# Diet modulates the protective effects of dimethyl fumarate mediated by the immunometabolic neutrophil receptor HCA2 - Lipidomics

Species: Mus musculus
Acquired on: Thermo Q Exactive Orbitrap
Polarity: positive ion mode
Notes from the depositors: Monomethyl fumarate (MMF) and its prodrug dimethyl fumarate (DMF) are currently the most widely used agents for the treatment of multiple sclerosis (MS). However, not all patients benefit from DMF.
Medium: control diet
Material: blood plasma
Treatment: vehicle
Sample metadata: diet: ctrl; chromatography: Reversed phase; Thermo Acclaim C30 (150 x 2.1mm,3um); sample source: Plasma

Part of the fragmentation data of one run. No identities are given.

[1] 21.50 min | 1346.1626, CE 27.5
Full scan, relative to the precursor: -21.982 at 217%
Ion m/z  intensity [%]
156.185  11
166.832  9
167.004  10
169.083  9
303.232  11
329.245  31
365.781  11
369.354  18
370.356  14
371.361  17
671.566  17
696.573  13
697.590  100

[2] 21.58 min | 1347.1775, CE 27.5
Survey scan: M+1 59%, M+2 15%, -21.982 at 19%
Ion m/z  intensity [%]
161.133  6
209.917  5
258.079  6
265.713  6
281.882  7
303.231  19
329.247  77
330.250  20
369.354  11
671.579  32
672.578  24
697.591  100
698.596  92
735.769  6

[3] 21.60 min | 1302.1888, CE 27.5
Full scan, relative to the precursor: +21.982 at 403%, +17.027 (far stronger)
Ion m/z  intensity [%]
91.952  100
147.117  16
243.211  14
263.329  14
369.355  23
370.355  23
820.665  19
1068.473  19
1151.101  16

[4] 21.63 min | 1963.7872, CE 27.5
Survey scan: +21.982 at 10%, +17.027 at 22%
Ion m/z  intensity [%]
135.117  7
147.117  10
149.133  4
161.133  10
175.149  6
189.164  4
203.180  4
233.227  4
243.211  6
257.227  4
259.243  3
287.274  3
369.353  100
370.356  15

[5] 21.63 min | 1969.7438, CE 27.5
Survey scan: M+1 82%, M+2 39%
Ion m/z  intensity [%]
303.230  33
369.353  7
370.356  5
671.576  100
672.579  25

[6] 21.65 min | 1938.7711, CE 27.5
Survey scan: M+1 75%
Ion m/z  intensity [%]
135.117  5
147.117  12
149.132  3
161.133  11
175.148  5
189.165  3
203.179  4
229.195  4
233.227  3
243.211  5
287.275  3
369.353  100
370.356  17

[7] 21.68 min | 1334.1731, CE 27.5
Ion m/z  intensity [%]
135.117  3
147.117  3
149.133  3
161.133  4
175.148  4
303.230  100
369.352  6
383.371  9
384.373  8
671.576  94
685.592  98
697.586  6

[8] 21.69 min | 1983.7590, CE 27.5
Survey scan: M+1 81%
Ion m/z  intensity [%]
147.116  4
161.133  5
303.230  55
369.351  8
370.357  6
383.370  6
384.374  3
671.576  100
672.580  25
685.592  49
686.597  14
697.594  7

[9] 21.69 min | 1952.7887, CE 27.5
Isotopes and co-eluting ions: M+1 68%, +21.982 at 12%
Ion m/z  intensity [%]
135.117  8
147.117  11
149.132  6
161.133  13
175.149  6
189.164  4
215.180  4
233.227  4
243.212  7
257.228  4
259.243  4
369.353  100
370.357  15
383.371  11

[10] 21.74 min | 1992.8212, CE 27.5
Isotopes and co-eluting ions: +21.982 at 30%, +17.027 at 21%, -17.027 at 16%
Ion m/z  intensity [%]
147.116  10
161.132  18
175.148  12
202.905  6
203.180  7
233.226  6
242.519  6
243.211  11
369.352  100
370.358  11
383.369  24
397.384  44
1813.318  8
1909.570  9

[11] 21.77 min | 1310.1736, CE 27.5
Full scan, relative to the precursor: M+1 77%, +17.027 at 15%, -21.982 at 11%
Ion m/z  intensity [%]
91.950  24
94.044  4
95.086  5
169.943  5
201.217  6
303.230  66
304.234  8
327.372  7
485.960  6
671.568  8
672.574  17
673.589  30
699.606  100
1123.812  7

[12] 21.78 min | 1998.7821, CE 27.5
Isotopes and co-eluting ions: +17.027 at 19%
Ion m/z  intensity [%]
303.230  94
312.291  24
369.353  35
397.386  32
671.574  100
672.582  66
680.640  35
681.644  39
685.590  27
699.607  93
700.616  33
1118.763  19
1473.051  23
1806.886  20

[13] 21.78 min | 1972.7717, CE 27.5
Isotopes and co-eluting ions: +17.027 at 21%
Ion m/z  intensity [%]
147.116  16
161.132  13
243.211  12
303.230  26
369.353  100
370.357  20
504.662  9
617.820  11
671.582  26
673.597  11
685.591  16
699.608  24
1590.114  12
1659.579  13

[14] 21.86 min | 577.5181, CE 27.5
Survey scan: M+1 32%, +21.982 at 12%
Ion m/z  intensity [%]
57.070  78
67.055  39
69.070  54
71.086  74
81.070  60
83.086  73
85.101  52
93.037  20
95.086  100
97.102  46
109.101  50
121.102  30
123.117  22
135.117  28

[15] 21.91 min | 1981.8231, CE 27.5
Ion m/z  intensity [%]
147.117  13
148.121  5
149.133  6
161.133  13
175.148  7
243.211  6
305.246  31
312.290  14
369.352  97
370.356  80
371.359  30
673.592  100
679.628  6
680.634  43

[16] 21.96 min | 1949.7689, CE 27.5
Ion m/z  intensity [%]
147.117  5
161.133  4
305.246  35
369.352  30
370.356  9
371.360  3
647.577  4
673.591  100
674.594  27

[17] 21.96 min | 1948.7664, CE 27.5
Ion m/z  intensity [%]
135.118  6
147.117  9
161.133  7
162.136  4
175.148  4
215.179  4
233.226  3
243.211  5
305.246  32
369.352  56
370.356  47
371.358  17
647.578  4
673.591  100

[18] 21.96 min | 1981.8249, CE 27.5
Ion m/z  intensity [%]
147.117  4
161.133  5
305.246  30
312.289  19
369.352  30
370.358  10
371.365  4
673.591  100
673.706  5
674.592  21
680.635  42
681.646  12
1695.275  4
1724.913  4

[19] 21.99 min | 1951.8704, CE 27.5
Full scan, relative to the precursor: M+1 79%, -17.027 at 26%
Ion m/z  intensity [%]
135.117  7
147.117  10
149.133  5
161.133  11
175.149  5
189.164  4
243.211  6
287.274  4
305.246  9
369.352  100
370.356  15
673.591  13
674.595  15
675.600  6

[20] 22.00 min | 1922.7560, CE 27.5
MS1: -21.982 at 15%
Ion m/z  intensity [%]
147.117  4
161.132  3
279.230  13
305.246  38
306.250  4
369.352  22
370.355  8
371.359  3
647.576  22
648.582  7
673.591  100
674.595  27

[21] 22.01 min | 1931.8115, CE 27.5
Ion m/z  intensity [%]
135.117  9
147.117  16
161.133  15
175.149  9
243.211  7
279.231  10
312.290  28
313.292  7
369.353  100
383.368  45
647.576  16
648.577  10
680.635  60
681.638  38

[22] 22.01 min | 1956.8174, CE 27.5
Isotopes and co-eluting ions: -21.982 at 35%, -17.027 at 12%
Ion m/z  intensity [%]
135.117  6
161.133  6
305.246  38
312.289  36
369.353  42
370.357  11
371.361  7
647.580  9
673.592  98
674.594  31
680.636  100
681.634  30
895.500  5
1128.578  6

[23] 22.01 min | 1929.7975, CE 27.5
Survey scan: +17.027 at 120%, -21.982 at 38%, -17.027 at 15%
Ion m/z  intensity [%]
147.117  8
161.133  9
279.231  15
312.289  29
369.352  41
370.357  30
371.361  12
529.284  4
635.227  5
647.575  29
677.525  5
679.632  13
680.635  100
755.777  4

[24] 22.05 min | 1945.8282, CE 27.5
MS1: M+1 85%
Ion m/z  intensity [%]
135.117  10
147.117  14
149.133  8
161.133  17
175.149  8
189.164  7
243.211  8
312.291  9
369.353  100
370.356  28
383.369  22
397.385  12
680.636  15
681.643  8

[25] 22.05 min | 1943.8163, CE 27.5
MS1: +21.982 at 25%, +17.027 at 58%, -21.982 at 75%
Ion m/z  intensity [%]
135.116  8
147.117  11
161.132  9
215.181  5
243.212  7
287.275  6
312.290  10
369.352  100
370.356  7
562.807  5
626.841  6
680.637  19
779.513  6
1072.740  6

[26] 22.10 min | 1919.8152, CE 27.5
Ion m/z  intensity [%]
135.117  9
147.117  11
149.133  7
152.638  4
161.133  11
175.148  6
201.163  4
215.179  7
233.227  5
369.353  100
370.353  23
383.370  6
714.482  6

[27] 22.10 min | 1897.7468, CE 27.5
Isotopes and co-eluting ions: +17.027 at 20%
Ion m/z  intensity [%]
153.643  19
177.525  22
179.682  22
182.697  24
215.456  22
279.231  45
369.354  38
395.743  35
449.715  33
491.505  31
647.578  100
778.938  37
1823.941  44

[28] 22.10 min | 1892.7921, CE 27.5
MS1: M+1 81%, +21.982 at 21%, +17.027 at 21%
Ion m/z  intensity [%]
135.117  8
142.669  6
147.116  9
161.132  13
186.723  6
225.290  7
243.568  7
265.458  8
369.353  100
370.357  13
453.647  8
481.762  9
806.191  12
924.903  9

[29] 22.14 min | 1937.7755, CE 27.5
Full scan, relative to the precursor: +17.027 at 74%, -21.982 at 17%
Ion m/z  intensity [%]
154.560  16
161.133  16
174.884  17
185.798  21
192.426  19
228.088  22
237.167  20
305.247  52
369.354  54
393.534  25
504.105  24
555.565  25
673.593  100
687.599  35

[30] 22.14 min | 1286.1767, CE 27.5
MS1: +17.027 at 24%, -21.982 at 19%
Ion m/z  intensity [%]
91.950  27
97.940  21
279.232  58
293.247  53
647.572  48
661.588  100
723.536  26
926.353  30
973.487  24
1041.824  34

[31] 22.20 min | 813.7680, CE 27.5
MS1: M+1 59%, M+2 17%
Ion m/z  intensity [%]
91.948  19
91.954  19
184.074  24
225.234  9
539.826  9
813.771  100

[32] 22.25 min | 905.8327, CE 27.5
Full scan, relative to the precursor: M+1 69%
Ion m/z  intensity [%]
91.947  19
91.954  37
97.101  13
638.846  10
905.835  100

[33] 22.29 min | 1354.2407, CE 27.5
Ion m/z  intensity [%]
236.094  29
244.983  32
333.277  62
701.621  82
702.620  100
785.517  33
815.430  39
898.662  32
952.621  33
988.104  35

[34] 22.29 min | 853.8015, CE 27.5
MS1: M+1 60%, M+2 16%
Ion m/z  intensity [%]
59.894  10
91.947  20
91.954  69
124.925  11
126.101  10
158.055  12
166.051  14
236.928  13
283.246  16
396.048  12
696.239  14
853.801  100

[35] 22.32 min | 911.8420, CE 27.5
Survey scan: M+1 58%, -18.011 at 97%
Ion m/z  intensity [%]
70.957  5
83.968  5
91.947  11
91.953  36
197.959  6
415.886  6
420.308  7
689.926  9
775.591  7
776.325  7
911.842  100

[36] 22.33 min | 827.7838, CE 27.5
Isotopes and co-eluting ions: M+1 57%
Ion m/z  intensity [%]
91.951  72
110.142  23
117.119  22
348.261  24
605.151  24
697.077  29
766.811  27
827.772  100

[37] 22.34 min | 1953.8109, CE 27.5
Ion m/z  intensity [%]
245.987  51
255.454  60
307.230  61
307.263  87
384.979  68
559.354  75
675.606  100
778.872  83
975.512  78
1478.728  85
1756.117  85

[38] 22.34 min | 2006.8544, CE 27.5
Ion m/z  intensity [%]
178.786  27
200.486  26
202.205  26
291.307  30
301.099  33
330.172  31
333.279  42
398.001  36
561.715  37
576.275  41
701.625  100
889.889  43
1508.298  50

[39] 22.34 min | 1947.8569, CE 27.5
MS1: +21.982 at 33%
Ion m/z  intensity [%]
243.212  13
249.404  10
316.998  15
369.352  100
370.359  19
463.157  14
605.938  15
630.339  16
775.340  16
926.063  19
1100.364  17

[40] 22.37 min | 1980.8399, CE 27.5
Ion m/z  intensity [%]
161.132  4
307.261  50
369.352  20
370.357  7
399.937  5
503.066  4
531.752  6
673.589  5
675.606  100
676.610  25
716.635  6
781.710  4
1076.985  5
1606.905  5

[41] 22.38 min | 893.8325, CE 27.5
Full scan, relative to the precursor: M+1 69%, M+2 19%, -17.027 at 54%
Ion m/z  intensity [%]
64.888  4
84.949  3
91.953  10
114.064  4
139.934  4
472.990  5
630.491  5
893.834  100

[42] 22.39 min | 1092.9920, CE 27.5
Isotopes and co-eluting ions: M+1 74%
Ion m/z  intensity [%]
81.070  36
91.952  100
96.070  20
175.220  17
214.075  20
314.858  19
346.713  20
353.763  25
570.842  19
597.482  32
720.173  22
735.932  23
797.737  32

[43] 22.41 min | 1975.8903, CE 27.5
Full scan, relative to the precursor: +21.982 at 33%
Ion m/z  intensity [%]
147.117  16
161.133  18
188.516  7
281.942  7
369.352  100
370.355  16
370.513  8
387.892  8
671.577  15
779.725  10
1422.228  12
1615.628  13
1870.591  12

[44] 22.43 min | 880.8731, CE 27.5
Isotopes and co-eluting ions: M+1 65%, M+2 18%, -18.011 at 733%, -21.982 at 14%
Ion m/z  intensity [%]
64.093  19
85.102  22
91.952  100
458.889  25
768.528  23

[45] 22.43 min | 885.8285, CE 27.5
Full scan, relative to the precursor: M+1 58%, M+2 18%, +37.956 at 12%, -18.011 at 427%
Ion m/z  intensity [%]
86.003  26
91.948  56
91.954  100
92.061  23
93.037  35
147.870  27
149.873  26

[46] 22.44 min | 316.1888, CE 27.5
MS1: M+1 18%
Ion m/z  intensity [%]
54.923  3
54.926  3
61.070  3
91.951  6
93.977  3
95.103  3
223.173  3
249.195  4
260.129  4
316.189  100

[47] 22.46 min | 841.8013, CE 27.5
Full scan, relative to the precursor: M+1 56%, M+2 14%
Ion m/z  intensity [%]
58.939  6
68.999  6
90.872  6
91.953  31
240.221  7
279.759  6
563.577  8
841.801  100

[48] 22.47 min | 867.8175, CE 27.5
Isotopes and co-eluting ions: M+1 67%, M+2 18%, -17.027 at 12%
Ion m/z  intensity [%]
91.952  32
168.979  6
435.150  7
479.191  7
518.562  6
535.947  7
611.473  8
689.154  7
701.210  6
723.599  6
867.816  100

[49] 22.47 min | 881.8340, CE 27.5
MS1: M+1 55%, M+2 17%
Ion m/z  intensity [%]
81.070  9
81.928  9
91.953  49
108.006  8
224.161  10
268.236  10
296.838  10
341.778  10
565.868  10
881.837  100

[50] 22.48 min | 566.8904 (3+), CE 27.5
Ion m/z  intensity [%]
126.080  36
153.220  45
153.311  45
171.314  43
226.952  93
261.066  54
271.623  53
537.734  58
972.519  85
1214.030  76
1250.516  72
1599.314  100

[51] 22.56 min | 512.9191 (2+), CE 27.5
Ion m/z  intensity [%]
79.704  48
80.533  50
80.538  43
89.060  60
91.950  100
102.298  52
102.306  49
117.093  54
140.819  47
178.497  54
345.900  58
385.070  58
554.870  59
631.066  56

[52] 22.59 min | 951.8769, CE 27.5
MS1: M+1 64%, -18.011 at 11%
Ion m/z  intensity [%]
71.086  4
83.086  5
85.102  7
91.950  15
148.121  5
215.122  5
787.471  6
951.876  100

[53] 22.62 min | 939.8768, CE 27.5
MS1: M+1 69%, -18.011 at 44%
Ion m/z  intensity [%]
67.977  6
85.101  9
91.947  12
91.953  37
306.058  9
505.103  10
614.162  8
712.626  8
939.873  100

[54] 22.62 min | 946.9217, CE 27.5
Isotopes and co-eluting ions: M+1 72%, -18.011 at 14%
Ion m/z  intensity [%]
71.086  83
85.101  90
87.937  29
91.949  100
91.955  73
463.993  35

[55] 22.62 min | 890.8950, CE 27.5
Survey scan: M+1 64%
Ion m/z  intensity [%]
69.070  42
71.086  64
83.086  47
85.101  27
91.948  35
91.954  72
95.085  30
97.102  100
111.117  36
439.030  27
591.605  51

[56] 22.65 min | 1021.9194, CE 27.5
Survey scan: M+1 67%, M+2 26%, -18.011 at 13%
Ion m/z  intensity [%]
80.088  15
91.948  40
91.954  59
211.143  17
460.301  22
1021.919  100

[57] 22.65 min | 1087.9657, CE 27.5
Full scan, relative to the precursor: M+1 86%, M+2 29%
Ion m/z  intensity [%]
91.950  85
117.527  18
124.218  19
194.572  19
1087.963  100

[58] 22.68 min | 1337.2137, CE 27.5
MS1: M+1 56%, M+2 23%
Ion m/z  intensity [%]
132.026  88
135.951  92
344.180  85
397.832  95
631.951  100

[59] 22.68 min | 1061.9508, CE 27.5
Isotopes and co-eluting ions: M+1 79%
Ion m/z  intensity [%]
91.953  65
358.396  15
974.207  14
1007.565  16
1009.404  17
1061.943  100

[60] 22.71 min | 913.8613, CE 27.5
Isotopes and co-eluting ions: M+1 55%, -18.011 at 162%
Ion m/z  intensity [%]
91.949  45
170.011  21
392.812  20
913.875  100

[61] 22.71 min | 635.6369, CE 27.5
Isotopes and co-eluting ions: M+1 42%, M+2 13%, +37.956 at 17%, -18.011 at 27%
Ion m/z  intensity [%]
57.070  80
71.086  89
85.101  100
91.948  43
91.954  87
121.018  30
200.215  32
201.212  32

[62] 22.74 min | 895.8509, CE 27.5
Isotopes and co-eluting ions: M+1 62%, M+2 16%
Ion m/z  intensity [%]
66.043  12
85.912  10
91.954  44
320.171  14
333.209  13
595.869  14
748.227  16
895.847  100

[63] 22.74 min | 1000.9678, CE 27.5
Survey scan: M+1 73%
Ion m/z  intensity [%]
75.982  32
83.086  34
91.949  100
91.955  79
127.908  31
150.854  33
208.928  40
524.259  40

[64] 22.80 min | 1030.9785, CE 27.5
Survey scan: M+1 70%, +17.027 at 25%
Ion m/z  intensity [%]
91.948  42
91.954  100
123.118  23
243.052  24
467.188  27

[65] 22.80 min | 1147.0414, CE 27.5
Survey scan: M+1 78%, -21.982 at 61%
Ion m/z  intensity [%]
91.952  100
191.181  81
194.026  82
378.415  82
420.357  72
673.081  81
779.907  91
806.218  86

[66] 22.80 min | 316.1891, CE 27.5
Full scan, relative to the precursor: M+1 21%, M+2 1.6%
Ion m/z  intensity [%]
69.959  3
91.953  4
186.163  3
233.961  3
260.127  5
305.268  3
316.190  100

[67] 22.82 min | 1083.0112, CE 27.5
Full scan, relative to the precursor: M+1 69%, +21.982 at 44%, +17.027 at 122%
Ion m/z  intensity [%]
81.070  26
91.952  100
185.009  21
204.142  26
222.149  23
382.790  27
529.499  28

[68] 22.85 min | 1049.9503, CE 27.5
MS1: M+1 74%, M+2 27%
Ion m/z  intensity [%]
91.951  48
128.170  19
251.010  23
930.881  24
1049.957  100

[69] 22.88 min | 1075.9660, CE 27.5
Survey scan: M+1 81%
Ion m/z  intensity [%]
91.951  55
353.286  10
435.659  10
513.943  11
535.324  13
569.837  10
597.482  15
773.732  14
795.715  14
826.094  13
1075.967  100

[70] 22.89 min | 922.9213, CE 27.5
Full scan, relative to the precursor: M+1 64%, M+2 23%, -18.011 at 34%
Ion m/z  intensity [%]
71.086  51
85.101  61
91.950  100
119.102  36
165.838  37
258.189  34
460.808  37
649.650  52

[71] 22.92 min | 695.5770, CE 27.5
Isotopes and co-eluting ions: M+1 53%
Ion m/z  intensity [%]
83.874  33
91.949  57
91.954  76
327.231  100
411.325  36
499.053  37
695.571  90

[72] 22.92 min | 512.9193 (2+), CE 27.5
Ion m/z  intensity [%]
91.949  100
91.954  89
176.415  50
190.040  51
196.155  57
226.953  56
291.865  52
323.840  46
425.982  59
498.465  59
657.774  54

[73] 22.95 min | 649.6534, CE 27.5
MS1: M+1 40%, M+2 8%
Ion m/z  intensity [%]
57.034  31
57.070  76
71.086  52
85.102  33
91.952  100
113.968  27
203.087  32
249.235  29
330.001  30
617.672  34

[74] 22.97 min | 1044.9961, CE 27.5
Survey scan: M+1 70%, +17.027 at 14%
Ion m/z  intensity [%]
91.951  100
95.086  31
97.977  24
109.961  19
165.185  22
241.743  20
327.930  20
747.713  35
968.466  24

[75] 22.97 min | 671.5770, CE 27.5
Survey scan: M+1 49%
Ion m/z  intensity [%]
91.948  30
91.953  100
105.992  27
231.281  35
400.485  38
575.512  34

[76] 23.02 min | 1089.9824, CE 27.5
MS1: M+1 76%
Ion m/z  intensity [%]
91.000  18
91.950  86
92.965  17
552.294  22
1089.973  100

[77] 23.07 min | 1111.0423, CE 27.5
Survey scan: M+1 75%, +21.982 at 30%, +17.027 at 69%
Ion m/z  intensity [%]
91.951  100
95.086  23
96.977  16
366.906  17
873.482  20

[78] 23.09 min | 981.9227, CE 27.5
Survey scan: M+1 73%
Ion m/z  intensity [%]
91.950  41
109.102  9
122.999  8
144.147  9
149.064  8
203.888  8
226.952  10
237.270  8
425.696  8
490.801  9
540.792  10
543.903  8
809.707  10
981.925  100

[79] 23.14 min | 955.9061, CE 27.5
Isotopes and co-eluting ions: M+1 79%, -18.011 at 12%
Ion m/z  intensity [%]
91.952  51
92.095  8
99.867  9
134.819  10
149.821  11
573.297  10
955.906  100

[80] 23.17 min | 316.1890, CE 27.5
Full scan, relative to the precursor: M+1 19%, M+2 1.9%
Ion m/z  intensity [%]
91.950  7
91.955  4
99.064  2
256.266  4
257.168  3
260.127  4
316.189  100

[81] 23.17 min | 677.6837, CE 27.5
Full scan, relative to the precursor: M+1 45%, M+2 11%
Ion m/z  intensity [%]
57.034  26
57.070  97
71.086  100
85.102  68
91.953  31
168.213  34
232.908  30
507.819  32

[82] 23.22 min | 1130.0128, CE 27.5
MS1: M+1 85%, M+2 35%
Ion m/z  intensity [%]
91.949  28
91.954  37
100.136  24
116.039  25
373.801  27
463.560  31
531.419  30
547.316  32
770.693  30
912.230  32
981.548  31
1129.996  100

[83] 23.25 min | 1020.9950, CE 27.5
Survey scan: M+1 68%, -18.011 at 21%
Ion m/z  intensity [%]
71.086  48
85.102  43
91.952  99
95.086  32
109.102  36
178.967  30
226.953  41
663.625  100
719.699  38
747.723  60
779.684  32
820.913  43
937.150  36
981.112  34

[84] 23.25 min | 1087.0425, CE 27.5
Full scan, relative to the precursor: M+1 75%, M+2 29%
Ion m/z  intensity [%]
90.971  28
91.011  29
91.948  86
91.955  100
95.086  82
97.102  40
166.947  29
354.901  36
511.775  37
577.520  94
784.997  35
787.753  63
813.766  99
969.622  42

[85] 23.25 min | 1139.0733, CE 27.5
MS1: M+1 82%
Ion m/z  intensity [%]
81.070  37
91.948  98
91.954  100
95.086  56
97.102  51
601.520  61
839.783  82
841.789  61
970.960  44

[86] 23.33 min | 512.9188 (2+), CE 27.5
Ion m/z  intensity [%]
91.949  100
91.954  61
146.068  59
214.374  46
318.445  53
674.400  57

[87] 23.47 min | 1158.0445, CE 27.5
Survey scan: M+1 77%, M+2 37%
Ion m/z  intensity [%]
80.028  18
91.949  74
91.955  45
313.954  22
800.902  23
846.361  26
1032.765  23
1158.039  100

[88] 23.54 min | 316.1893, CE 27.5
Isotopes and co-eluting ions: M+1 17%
Ion m/z  intensity [%]
91.090  3
91.953  4
256.263  5
260.127  5
316.189  100

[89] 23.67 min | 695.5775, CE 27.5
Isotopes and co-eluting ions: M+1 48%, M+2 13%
Ion m/z  intensity [%]
56.999  19
81.034  23
91.948  34
91.953  41
116.151  25
171.025  26
264.885  27
327.231  100
415.208  30
622.780  34
695.576  61

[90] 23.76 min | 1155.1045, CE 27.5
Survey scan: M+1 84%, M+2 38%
Ion m/z  intensity [%]
81.070  48
91.949  100
91.955  75
104.910  33
603.536  85
625.505  38
779.665  47
855.817  86

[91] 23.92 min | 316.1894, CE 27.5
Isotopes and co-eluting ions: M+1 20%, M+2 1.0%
Ion m/z  intensity [%]
72.939  3
73.882  2
76.001  2
91.951  6
256.265  4
260.126  4
316.189  100
